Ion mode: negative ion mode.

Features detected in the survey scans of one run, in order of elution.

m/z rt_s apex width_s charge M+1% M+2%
1315.609 1540 1.9e3 27 1 38 -
834.366 1540 1.2e3 284 - - -
290.944 1542 1.3e3 322 - - -
174.956 1544 1.6e3 31 - - -
174.052 1544 1.3e3 27 - - -
569.077 1547 1.9e3 397 - - -
393.178 1549 3.1e3 18 1 16 -
679.801 1549 1.4e3 20 - - -
367.104 1552 2.2e3 54 - - -
302.234 1555 2.1e3 21 - - -
643.226 1557 1.6e3 10 - - -
264.968 1562 6.2e3 831 - - -
162.954 1562 5.5e3 76 - - -
785.158 1562 5.2e3 13 - - -
180.973 1562 1.8e3 18 - - -
307.140 1562 1.6e3 10 - - -
839.162 1563 7.2e3 13 1 41 -
160.957 1563 6.9e3 209 - - -
799.151 1563 6.3e3 15 - - -
404.592 1563 4.6e3 13 - - -
740.982 1563 3.8e3 11 3 102 -
741.022 1563 3.7e3 15 3 112 -
887.121 1563 2.6e3 11 - - -
877.169 1565 1.6e4 15 1 33 -
1123.286 1565 1.5e4 7 2 81 -
845.158 1565 1.4e4 11 1 41 25
427.595 1565 1.2e4 11 2 32 -
825.153 1565 1.2e4 15 1 44 -
185.299 1565 1.1e4 11 - - -
804.188 1565 1.0e4 11 1 35 -
939.140 1565 9.8e3 13 1 29 -
848.113 1565 9.3e3 11 - - -
300.028 1565 9.3e3 11 - - -
983.146 1565 8.4e3 11 - - -
840.112 1565 6.8e3 13 - - -
285.066 1565 6.7e3 13 - - -
841.117 1565 5.9e3 11 - - -
917.110 1565 5.6e3 15 - - -
985.145 1565 5.4e3 17 - - -
839.093 1565 5.1e3 11 - - -
